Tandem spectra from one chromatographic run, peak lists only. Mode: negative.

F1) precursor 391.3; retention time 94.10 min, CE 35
345.3 100
373.5 75
327.3 21
372.7 17
337.3 15
375.3 14
374.3 14
347.4 7
371.5 3
317.0 3

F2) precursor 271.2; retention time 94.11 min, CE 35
225.2 100
253.3 93
227.1 23
228.0 8
235.4 7
197.0 7
193.1 6
244.2 5
243.0 5
255.1 5
216.2 4
245.0 4
184.1 4
251.1 4
199.3 3
115.0 2
211.1 2

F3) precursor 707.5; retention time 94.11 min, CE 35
279.3 100
277.3 52
653.5 22
447.4 21
671.0 19
689.6 17
661.0 16
663.3 15
698.5 13
688.9 11
411.1 10
595.8 10
470.1 9
445.4 8
690.5 8
686.7 7
605.7 7
655.8 7
703.2 6
408.1 6
519.1 6
503.0 5
469.0 5
425.2 4
435.0 4
444.7 4
466.7 4
632.2 4

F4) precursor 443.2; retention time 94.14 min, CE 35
387.4 100
424.9 66
353.3 56
293.1 24
389.3 21
397.3 17
355.1 13
399.4 13
277.3 11
407.6 11
371.1 10
425.6 10
388.4 9
176.9 9
337.3 8
398.4 8
405.5 8
406.9 7
341.3 7
383.4 7
343.1 7
339.3 6
324.3 5
151.2 4
335.2 4
347.5 4
349.4 4
275.5 4

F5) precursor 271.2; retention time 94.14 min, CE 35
225.2 100
253.1 83
227.1 23
235.3 17
255.2 16
226.2 11
251.2 10
197.2 5
213.1 5
208.2 5
215.0 4
167.1 4
135.1 4
243.5 3
205.1 3
209.3 3
257.7 3
238.9 2
127.1 2
241.3 2

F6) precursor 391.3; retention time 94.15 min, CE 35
345.3 100
373.3 49
327.4 11
374.4 8
337.2 6
375.4 6
347.5 3
346.9 3
355.3 2

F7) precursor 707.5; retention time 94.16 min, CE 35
279.3 100
277.4 99
707.6 41
689.2 38
690.2 27
447.1 23
519.8 17
692.0 16
445.3 15
663.5 14
599.5 13
523.4 13
653.6 12
641.1 11
684.6 10
678.1 10
679.1 10
638.2 10
299.2 9
557.8 8
613.3 8
671.3 8
639.0 7
634.1 7
698.4 6
596.8 5
660.8 4
332.1 4

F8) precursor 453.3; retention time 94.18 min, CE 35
407.4 100
435.1 5

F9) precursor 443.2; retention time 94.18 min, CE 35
387.4 100
425.4 39
353.2 19
389.3 17
399.3 15
293.1 13
407.4 13
335.4 12
370.9 9
337.3 9
426.4 7
324.1 6
355.3 6
396.8 5
388.3 5
277.4 5
321.3 4
313.5 3
218.8 3
229.2 3
259.1 3
390.4 3
339.3 3
279.1 3
297.4 3
209.2 2
255.3 2
199.1 2

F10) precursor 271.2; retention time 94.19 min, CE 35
225.1 100
253.2 94
227.2 29
226.6 20
255.0 14
251.1 7
241.6 6
234.7 6
235.3 6
213.3 5
227.9 5
209.3 4
199.3 3
175.0 3
243.2 3
94.9 3
141.0 3
215.1 3
237.2 2
128.9 2
92.7 2

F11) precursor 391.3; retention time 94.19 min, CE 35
373.3 100
345.4 90
327.4 26
344.8 9
337.2 7
375.4 7
374.3 5
347.1 5
289.1 3
331.7 2

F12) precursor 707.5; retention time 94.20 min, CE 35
279.4 100
277.2 78
663.5 29
689.3 19
445.6 18
653.5 18
636.7 15
690.5 12
698.8 11
698.2 11
601.2 9
529.5 9
707.3 9
443.1 7
447.5 7
489.6 6
661.2 5
449.4 5
703.4 4
299.5 4
617.1 4
665.7 3
450.1 3
589.1 2
649.3 2
576.2 2
410.9 2
283.2 2

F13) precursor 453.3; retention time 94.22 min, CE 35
407.4 100
435.1 5

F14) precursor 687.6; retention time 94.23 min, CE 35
641.7 100
687.4 5
679.3 5
629.0 4
416.9 4
669.5 4
671.0 3
649.6 2

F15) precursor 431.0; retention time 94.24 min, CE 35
412.6 100
169.0 51
413.4 47
387.5 28
341.3 26
395.6 26
281.1 25
342.4 15
414.2 12
339.4 12
340.5 12
386.5 7
286.3 6
150.9 6
351.3 6
344.1 5
238.2 5
385.6 5
384.5 4
398.1 4
409.1 4
257.0 4
287.3 4
290.4 4
161.9 3
283.2 3
323.3 3
282.2 3

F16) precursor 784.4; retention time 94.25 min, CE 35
454.2 100
455.4 42
749.5 29
767.1 16
767.9 14
748.6 8
769.4 5
657.4 4
741.9 3
731.6 3
283.3 2

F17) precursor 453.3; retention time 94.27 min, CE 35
407.3 100
435.1 6

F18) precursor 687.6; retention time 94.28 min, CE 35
641.8 100
687.8 5
440.9 4
669.3 4
359.4 4
670.0 4
659.8 3
643.3 3
431.3 2

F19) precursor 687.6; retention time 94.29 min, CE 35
642.7 100
641.7 14
581.1 14
671.6 7
670.5 7
679.3 3
631.3 3
672.4 3
620.3 3
568.7 2
560.9 2
478.9 2

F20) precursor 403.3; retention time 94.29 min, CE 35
385.3 100
387.3 45
339.3 21
381.0 11
359.0 10
329.4 9
152.8 7
309.2 7
357.1 6
347.2 5
151.0 5
291.5 4
285.5 4
367.3 4
395.2 4
176.1 4
261.3 3
319.2 3
289.2 3
399.3 3
293.3 3
161.1 3
383.3 3
186.9 3
341.5 2
360.1 2
357.7 2

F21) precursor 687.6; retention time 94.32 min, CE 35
641.7 100
669.4 15
671.0 8
687.8 8
642.6 3
432.9 3
297.0 2
672.1 2

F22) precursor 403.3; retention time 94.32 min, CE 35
387.4 100
385.4 99
384.8 26
339.4 24
359.2 15
367.3 15
357.2 14
397.4 13
148.9 9
213.3 9
360.3 8
345.4 7
343.1 7
316.7 6
317.3 5
382.8 5
241.2 5
271.1 5
245.4 4
259.4 4
282.3 4
150.9 4
307.4 3
209.2 3
134.8 3
262.2 3
361.9 2
299.1 2

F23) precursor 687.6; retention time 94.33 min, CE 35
643.0 100
642.3 28
670.2 18
561.4 12
645.5 11
580.9 10
644.3 7
631.0 6
640.6 6
336.4 5
355.6 4
619.5 4
664.9 4
591.4 4
526.4 4
606.2 3
579.4 3
615.2 3
475.5 3
620.9 2
449.7 2

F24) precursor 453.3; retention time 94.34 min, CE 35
408.4 100
407.7 15
435.6 3
436.4 3

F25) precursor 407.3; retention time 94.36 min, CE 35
389.4 100
343.3 7
329.3 2

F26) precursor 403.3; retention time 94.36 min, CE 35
385.2 100
387.4 66
358.8 36
386.2 18
339.3 18
359.9 12
341.2 7
394.4 6
357.4 6
260.8 6
331.4 5
245.3 4
361.3 4
295.2 4
291.3 4
367.2 4
201.1 4
148.9 4
383.4 4
356.8 4
290.0 3
345.6 3
389.3 3
374.9 3
319.3 2
187.3 2
390.1 2
329.2 2

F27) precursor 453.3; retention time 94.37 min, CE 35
408.3 100
435.8 4

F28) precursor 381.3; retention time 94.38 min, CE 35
337.3 100
363.1 76
364.0 30
319.6 27
335.1 24
343.2 23
215.2 20
282.7 12
169.0 11
313.5 10
361.0 10
354.6 7
296.6 7
366.1 7
184.3 7
119.0 6
371.6 6
298.1 6
265.3 6
197.4 6
359.9 5
293.4 5
325.2 4
327.0 4
153.2 4
311.4 4
277.2 4
353.4 4

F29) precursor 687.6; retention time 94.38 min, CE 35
642.8 100
642.1 59
670.5 29
672.3 17
540.9 9
581.3 9
313.2 7
644.1 7
652.6 6
511.2 6
679.2 6
556.4 5
624.2 5
354.7 4
607.3 4
673.5 3
625.3 3
545.8 3
644.7 2
628.2 2
358.0 2
434.1 2

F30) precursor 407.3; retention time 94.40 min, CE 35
389.3 100
343.4 8
329.4 2

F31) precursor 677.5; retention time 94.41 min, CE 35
659.3 100
630.8 66
660.3 61
677.6 58
415.2 34
641.2 24
613.0 16
429.3 15
668.0 14
605.3 14
593.3 13
211.0 12
489.6 12
654.4 11
507.6 11
441.4 10
451.3 8
619.4 8
491.7 8
617.2 7
616.2 5
669.4 5
656.4 5
487.3 5
435.3 5
424.9 4
285.4 4
594.6 3

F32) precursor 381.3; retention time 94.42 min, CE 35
363.2 100
337.2 58
267.0 23
344.6 14
197.2 14
309.3 12
372.0 11
313.2 10
211.3 9
235.3 9
317.3 8
321.1 7
295.3 6
364.0 6
273.0 6
319.4 6
231.3 5
338.0 5
311.5 5
251.7 5
341.3 5
365.4 4
353.5 4
339.4 4
336.1 3
362.1 3
119.0 3
297.2 3

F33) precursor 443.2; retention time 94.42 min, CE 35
381.1 100
388.5 28
427.0 25
389.4 13
428.2 12
353.4 12
271.3 12
399.2 11
400.8 10
349.3 7
387.4 6
390.6 5
370.9 5
277.2 4
339.2 4
383.2 4
337.2 3
377.9 3
348.4 2
179.9 2
290.3 2

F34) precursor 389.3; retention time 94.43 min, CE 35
371.3 100
373.3 12
372.3 12
343.3 3

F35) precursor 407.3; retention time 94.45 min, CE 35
389.4 100
343.4 7
329.5 2

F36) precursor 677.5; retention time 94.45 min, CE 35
630.9 100
613.3 90
660.4 71
592.0 69
659.4 58
612.6 55
621.5 41
439.3 39
577.4 37
303.8 37
649.3 36
654.7 34
628.9 31
669.2 30
615.9 29
453.5 28
405.2 26
631.7 25
548.8 22
347.2 20
677.9 20
670.0 18
481.7 15
574.1 14
379.3 13
557.6 12
281.4 11
618.2 11

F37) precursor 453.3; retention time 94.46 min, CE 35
408.5 100
407.3 9
436.4 6
435.7 5

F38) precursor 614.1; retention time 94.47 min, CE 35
595.6 100
568.0 46
348.2 33
477.6 31
574.3 30
488.6 25
570.3 24
331.0 16
271.3 15
526.5 14
480.9 13
596.6 13
585.9 13
374.3 13
569.4 12
390.1 12
283.3 12
546.3 12
530.1 10
578.4 9
534.9 9
528.5 9
341.4 8
369.5 8
486.1 8
554.5 7
397.6 7
455.1 6

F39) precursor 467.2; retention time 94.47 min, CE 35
449.3 100
450.4 27
451.5 4
403.3 2
423.5 2

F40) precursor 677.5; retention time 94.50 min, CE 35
659.3 100
633.4 83
660.3 73
631.5 63
613.1 59
441.4 49
619.5 42
677.6 33
504.2 32
388.4 26
269.2 26
599.0 25
662.7 24
351.5 20
589.8 19
663.6 19
347.1 19
609.1 15
473.4 14
675.6 13
572.9 13
622.8 12
399.5 12
618.5 12
593.3 12
614.5 12
559.8 11
635.8 10

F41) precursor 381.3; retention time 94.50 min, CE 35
363.3 100
337.3 55
345.1 42
361.0 42
364.0 25
309.1 12
334.9 10
314.0 10
343.4 9
123.1 9
264.4 9
231.0 8
366.1 7
323.3 7
317.1 7
249.0 6
287.4 6
297.7 6
319.5 6
321.1 6
335.6 5
209.9 5
313.0 5
118.9 5
340.0 5
329.5 4
255.3 4
265.3 4

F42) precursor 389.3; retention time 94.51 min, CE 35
371.3 100
372.4 13
373.4 13

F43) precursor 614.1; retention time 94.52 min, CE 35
570.3 100
595.7 94
568.4 72
597.3 56
596.4 54
613.8 51
569.2 26
606.0 26
567.4 26
572.5 24
542.1 22
236.7 20
577.6 19
435.0 18
510.1 18
387.5 18
343.2 17
558.4 16
515.9 16
496.5 13
580.1 12
226.9 9
545.6 9
359.6 9
503.0 9
590.7 7
385.2 7
578.2 7

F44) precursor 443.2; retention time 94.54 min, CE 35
387.4 100
424.8 33
425.5 31
353.3 29
389.5 21
388.6 19
407.3 14
299.3 12
355.4 10
339.3 10
399.2 9
371.3 9
293.2 8
337.4 7
397.1 7
381.4 5
426.2 5
134.8 5
151.0 5
357.4 4
398.1 4
243.1 4
297.4 4
231.0 4
409.7 3
329.3 3
131.0 3
375.9 3

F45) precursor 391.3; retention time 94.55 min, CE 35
345.2 100
373.4 80
372.8 28
327.4 23
337.2 12
374.3 11
375.6 7
333.3 5
181.0 4
357.4 4
355.5 4
347.1 3
243.0 3
335.3 3
317.1 3

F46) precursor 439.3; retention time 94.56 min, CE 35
395.2 100
392.9 82
367.1 81
403.4 75
422.2 50
411.3 48
420.8 40
401.1 37
421.5 36
375.0 35
261.2 34
354.0 33
404.3 29
394.5 25
393.9 21
281.2 19
339.4 19
266.7 18
331.3 17
385.1 16
438.9 15
333.6 15
405.5 14
349.5 13
231.1 12
221.3 11
379.4 8
225.0 8

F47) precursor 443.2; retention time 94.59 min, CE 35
387.4 100
425.3 45
353.3 42
370.9 28
389.4 28
399.3 25
293.0 16
397.3 14
401.4 12
277.2 12
424.3 11
415.3 11
426.3 10
151.0 8
388.5 8
383.6 8
355.4 7
407.4 7
335.4 6
375.4 5
381.2 4
269.3 4
337.2 4
427.5 4
294.2 4
275.0 4
369.3 3
409.2 3

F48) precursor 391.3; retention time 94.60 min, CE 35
345.2 100
373.3 70
327.3 23
337.2 12
374.2 10
375.5 5
355.2 4
349.3 4
347.1 3
340.8 3
121.0 2
300.9 2

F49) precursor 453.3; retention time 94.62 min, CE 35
407.4 100
435.1 4

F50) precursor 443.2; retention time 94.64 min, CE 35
387.4 100
389.4 49
425.0 34
353.3 28
399.3 26
407.5 17
335.4 17
293.1 15
337.3 15
277.5 14
259.1 12
381.6 10
355.3 9
150.8 9
283.2 8
343.1 8
415.4 6
427.4 6
425.7 6
339.4 6
370.8 5
143.0 5
344.9 4
397.1 4
351.4 3
271.3 3
183.2 3
215.4 3

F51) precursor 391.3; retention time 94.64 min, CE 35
345.2 100
373.4 74
327.2 29
337.2 14
374.5 9
371.4 5
346.7 5
375.5 5
316.9 5
355.0 3
372.5 3
303.0 2
347.5 2

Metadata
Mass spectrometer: LTQ-FT (Thermo Fisher Scientific)
Run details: blank or medium control
Data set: LC-MS analysis of parsley
